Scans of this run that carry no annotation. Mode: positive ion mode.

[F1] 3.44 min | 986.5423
+++ (>30%): 337.2107; 365.2083; 480.2770; 481.2804; 724.4041; 986.5411
++ (5-30%): 217.1105; 482.2901; 609.3365; 725.4094

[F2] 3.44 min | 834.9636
+++ (>30%): 136.0434; 181.0714; 229.1341; 244.1106; 292.1143; 421.1642; 834.9615
++ (5-30%): 169.1059; 624.8735; 625.3779

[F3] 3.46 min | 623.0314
+++ (>30%): 477.9849; 540.0034; 558.0153; 623.0317
++ (5-30%): 331.9402; 393.9616; 413.9695; 415.9641; 455.9820; 475.9889

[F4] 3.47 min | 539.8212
+++ (>30%): 86.0562; 229.1343
++ (5-30%): 70.0210; 129.0684; 169.1055; 183.1233; 197.1048; 230.1374; 296.1467; 409.2390

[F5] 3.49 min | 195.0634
+++ (>30%): 138.0349
++ (5-30%): 83.0193; 110.0358; 123.0090; 137.0394; 195.0628
+ (<5%): 109.0027; 125.0374; 139.0371; 152.0638

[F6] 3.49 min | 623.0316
+++ (>30%): 477.9846; 540.0032; 558.0145; 623.0309
++ (5-30%): 331.9418; 393.9616; 413.9692; 415.9651; 455.9819; 475.9880

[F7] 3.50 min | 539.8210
+++ (>30%): 229.1344
++ (5-30%): 70.0215; 86.0558; 110.0363; 120.0474; 136.0426; 169.1050; 183.1237; 197.1035; 230.1370

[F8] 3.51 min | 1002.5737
+++ (>30%): 383.2198; 627.3505
++ (5-30%): 213.1377; 229.1343; 245.1092; 286.1616; 384.2231; 628.3524; 790.4176; 1002.5729

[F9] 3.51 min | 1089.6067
+++ (>30%): 383.2198; 627.3503; 1089.6058
++ (5-30%): 229.1344; 300.1774; 384.2228; 463.2500; 628.3527; 707.3776; 790.4182

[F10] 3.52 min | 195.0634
+++ (>30%): 138.0344
++ (5-30%): 83.0196; 110.0350; 123.0089; 151.0571; 195.0638
+ (<5%): 109.0033; 125.0374; 139.0379; 166.0827

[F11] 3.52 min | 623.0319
+++ (>30%): 477.9844; 540.0033; 558.0135; 623.0317
++ (5-30%): 331.9412; 393.9614; 413.9697; 415.9633; 455.9811; 475.9893

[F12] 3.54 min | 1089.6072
+++ (>30%): 383.2196; 627.3494
++ (5-30%): 201.1002; 229.1341; 286.1606; 300.1776; 384.2225; 628.3525; 790.4177; 1089.6056

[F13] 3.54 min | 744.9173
+++ (>30%): 169.1064; 229.1341; 338.1223; 409.2016; 437.1959
++ (5-30%): 197.1050; 230.1375; 410.2045; 438.2004; 550.2877

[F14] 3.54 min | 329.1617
+++ (>30%): 137.0276; 329.1621
++ (5-30%): 123.0101; 161.0317; 213.0693; 235.0922; 237.1066; 249.1089; 267.1212; 293.1381

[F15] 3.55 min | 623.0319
+++ (>30%): 477.9847; 540.0040; 558.0146; 623.0312
++ (5-30%): 331.9411; 393.9623; 413.9699; 415.9661; 455.9820; 475.9886

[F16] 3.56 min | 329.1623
+++ (>30%): 137.0281; 329.1617
++ (5-30%): 123.0106; 145.0714; 161.0315; 213.0681; 235.0918; 237.1073; 249.1096; 293.1384

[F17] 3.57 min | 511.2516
+++ (>30%): 227.0969; 255.0944
++ (5-30%): 70.0212; 130.0329; 228.1006; 229.1335; 256.0971; 283.0920
+ (<5%): 110.0352; 284.0958

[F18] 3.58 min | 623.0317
+++ (>30%): 477.9839; 540.0035; 558.0145; 623.0319
++ (5-30%): 331.9421; 393.9617; 413.9687; 415.9659; 455.9823; 475.9885

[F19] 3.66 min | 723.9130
+++ (>30%): 136.0438; 217.1113; 235.1239; 245.1088; 263.1219; 344.1683; 592.8425; 593.3448; 615.3593
++ (5-30%): 116.0358

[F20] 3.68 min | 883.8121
+++ (>30%): 173.1018; 226.0981; 340.1501; 344.1703; 425.2436; 453.2399; 816.7707; 817.1034; 817.4368
++ (5-30%): 817.7720

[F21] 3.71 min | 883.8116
+++ (>30%): 173.1012; 226.0976; 227.0813; 245.0946; 340.1496; 344.1694; 453.2384
++ (5-30%): 229.1337; 425.2440; 817.1006

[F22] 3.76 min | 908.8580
+++ (>30%): 244.1080; 245.0947; 340.1487; 344.1698; 453.2386; 583.3206; 661.3912; 906.6111
++ (5-30%): 229.1334; 492.3144

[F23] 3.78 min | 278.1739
+++ (>30%): 91.0149; 105.0332; 117.0351; 155.0567; 179.0591; 191.0608; 204.0699; 205.0780; 218.0875; 233.1122

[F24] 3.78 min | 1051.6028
+++ (>30%): 1051.6013
++ (5-30%): 229.1342
+ (<5%): 217.1109; 245.0980; 344.1705; 360.1851; 522.3035; 562.2938; 583.3230; 938.5205

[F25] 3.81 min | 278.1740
+++ (>30%): 91.0147; 105.0331; 117.0351; 155.0566; 179.0592; 191.0608; 203.0622; 205.0778; 218.0874; 233.1123

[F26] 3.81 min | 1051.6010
+++ (>30%): 1051.6013
++ (5-30%): 229.1344; 344.1730
+ (<5%): 245.0952; 263.1235; 267.1138; 360.1816; 522.3030; 583.3210; 584.3231

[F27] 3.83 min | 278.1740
+++ (>30%): 91.0147; 105.0331; 117.0349; 179.0592; 191.0609; 203.0621; 204.0695; 205.0775; 218.0871; 233.1119

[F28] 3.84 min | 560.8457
+++ (>30%): 154.1304; 211.1586; 229.1340; 239.1548
++ (5-30%): 70.0215; 129.0692; 230.1373; 504.3005; 504.8006; 560.8472

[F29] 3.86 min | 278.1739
+++ (>30%): 91.0147; 105.0331; 117.0351; 155.0567; 179.0594; 191.0608; 203.0622; 205.0781; 218.0871; 233.1121

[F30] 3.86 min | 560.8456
+++ (>30%): 154.1303; 211.1572; 229.1342; 239.1578
++ (5-30%): 70.0203; 110.0351; 432.7706; 446.7689; 559.3200; 560.8448

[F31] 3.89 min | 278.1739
+++ (>30%): 91.0146; 105.0331; 117.0350; 155.0569; 191.0609; 203.0622; 204.0697; 205.0776; 218.0872; 233.1118

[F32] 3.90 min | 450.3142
+++ (>30%): 110.0360; 145.0705; 159.0879; 161.1041; 173.1067; 185.1077; 227.1224; 337.2396; 355.2549; 430.2880

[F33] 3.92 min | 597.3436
+++ (>30%): 229.1340
++ (5-30%): 70.0211; 86.0547; 110.0354; 120.0486; 158.0533; 211.1206; 227.1329; 230.1342; 531.8012

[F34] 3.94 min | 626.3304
+++ (>30%): 183.1236; 211.1217; 273.1180; 301.1146; 623.0317
++ (5-30%): 188.0207; 206.0334; 274.1211; 398.1729; 624.0340

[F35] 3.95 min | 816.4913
+++ (>30%): 136.0438; 338.1966; 501.2675; 572.3062
++ (5-30%): 86.0560; 157.1042; 339.1993; 473.2724; 502.2701; 573.3090

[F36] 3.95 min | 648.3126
+++ (>30%): 648.3103
++ (5-30%): 86.0556; 120.0461; 136.0436; 195.0625; 229.1363; 429.2114; 438.1684; 551.2535; 552.2606

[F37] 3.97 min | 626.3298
+++ (>30%): 183.1237; 273.1182; 301.1152; 623.0316
++ (5-30%): 188.0204; 206.0330; 211.1217; 274.1206; 541.0061; 624.0336

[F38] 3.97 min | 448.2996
+++ (>30%): 337.2397; 355.2519; 356.2562
++ (5-30%): 159.0887; 161.0675; 161.1051; 173.0686; 175.0855; 215.1210; 338.2444

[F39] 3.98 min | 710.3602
+++ (>30%): 281.1160; 309.1132
++ (5-30%): 86.0564; 229.1338; 282.1207; 283.1100; 310.1133; 438.1625; 439.1721; 710.3630

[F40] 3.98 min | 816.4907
+++ (>30%): 136.0438; 338.1953; 473.2734; 501.2656; 572.3063
++ (5-30%): 86.0563; 229.1322; 235.0921; 502.2749; 573.3073

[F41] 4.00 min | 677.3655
+++ (>30%): 677.3641
++ (5-30%): 494.2682; 495.2735
+ (<5%): 86.0549; 120.0457; 136.0445; 155.0540; 250.1374; 422.1990; 632.3488

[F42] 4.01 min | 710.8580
+++ (>30%): 281.1165; 309.1112
++ (5-30%): 86.0562; 129.0701; 215.1194; 229.1355; 282.1190; 438.1633; 439.1658; 710.8589

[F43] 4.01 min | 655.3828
+++ (>30%): 183.1235; 211.1228; 228.1504; 281.1342
++ (5-30%): 70.0207; 120.0459; 212.1266; 282.1382; 303.1667; 428.2101

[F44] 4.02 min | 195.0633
+++ (>30%): 110.0353; 138.0346
++ (5-30%): 83.0188; 123.0091; 195.0636
+ (<5%): 70.0218; 109.0038; 139.0372; 150.9389; 154.0452

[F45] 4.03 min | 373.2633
+++ (>30%): 119.0522; 121.0672; 133.0698; 135.0846; 145.0702; 147.0864; 159.0878; 161.1038; 355.2536
++ (5-30%): 173.1052

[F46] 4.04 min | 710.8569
+++ (>30%): 281.1163; 309.1122
++ (5-30%): 110.0354; 229.1345; 282.1197; 300.1061; 310.1205; 431.2667; 438.1635; 710.8555

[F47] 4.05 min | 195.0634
+++ (>30%): 138.0346
++ (5-30%): 83.0193; 110.0351; 123.0090; 195.0638
+ (<5%): 69.0007; 98.0214; 109.0037; 139.0371; 154.0426

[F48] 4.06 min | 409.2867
+++ (>30%): 159.0881; 355.2523
++ (5-30%): 133.0688; 135.0856; 145.0699; 147.0865; 161.1042; 199.1234; 337.2395; 356.2560

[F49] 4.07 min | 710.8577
+++ (>30%): 281.1156; 309.1155; 710.8566
++ (5-30%): 120.0468; 183.1252; 211.1238; 229.1378; 282.1178; 283.1151; 438.1682

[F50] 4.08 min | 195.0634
+++ (>30%): 110.0356; 138.0346
++ (5-30%): 83.0191; 109.0028; 123.0089; 195.0629
+ (<5%): 69.0006; 132.9261; 139.0380; 154.0426

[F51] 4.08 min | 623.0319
+++ (>30%): 477.9842; 540.0032; 558.0143; 623.0316
++ (5-30%): 331.9419; 393.9604; 413.9693; 415.9639; 455.9817; 475.9876

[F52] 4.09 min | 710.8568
+++ (>30%): 281.1149; 309.1128; 438.1627
++ (5-30%): 86.0569; 110.0353; 136.0435; 183.1236; 229.1345; 282.1194; 710.8531

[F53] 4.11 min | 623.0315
+++ (>30%): 477.9848; 540.0032; 558.0153; 623.0312
++ (5-30%): 331.9407; 393.9619; 413.9698; 415.9646; 455.9824; 475.9897

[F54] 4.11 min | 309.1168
+++ (>30%): 309.1158
++ (5-30%): 98.9372; 110.0348; 120.0472; 136.0432; 145.0338; 146.0352; 154.1314; 159.0628; 200.1408

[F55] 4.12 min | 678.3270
+++ (>30%): 183.1237; 211.1216; 325.1169; 353.1125
++ (5-30%): 229.1336; 258.0352; 326.1194; 326.1956; 354.1166; 565.2629

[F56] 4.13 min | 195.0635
+++ (>30%): 138.0347
++ (5-30%): 83.0190; 110.0352; 123.0087; 139.0381; 195.0628
+ (<5%): 70.0206; 109.0042; 132.9246; 154.0437

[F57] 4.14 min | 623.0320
+++ (>30%): 477.9850; 540.0040; 558.0150; 623.0321
++ (5-30%): 331.9419; 393.9624; 413.9695; 415.9642; 455.9816; 475.9892

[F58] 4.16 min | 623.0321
+++ (>30%): 477.9845; 540.0032; 558.0143; 623.0317
++ (5-30%): 331.9422; 393.9621; 413.9684; 415.9656; 455.9815; 475.9892

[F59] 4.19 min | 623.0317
+++ (>30%): 477.9835; 540.0038; 558.0153; 623.0325
++ (5-30%): 331.9408; 393.9615; 413.9693; 415.9638; 455.9816; 475.9880

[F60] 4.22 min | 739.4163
+++ (>30%): 229.1345; 301.1157
++ (5-30%): 70.0209; 183.1231; 211.1224; 230.1385; 273.1178; 302.1196; 398.1727; 439.2828

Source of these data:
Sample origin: Paenibacillus
Acquired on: impact HD
Medium: BHI
Treatment: coffee extract
Time: 96 h
Material: bacterial culture extract
Data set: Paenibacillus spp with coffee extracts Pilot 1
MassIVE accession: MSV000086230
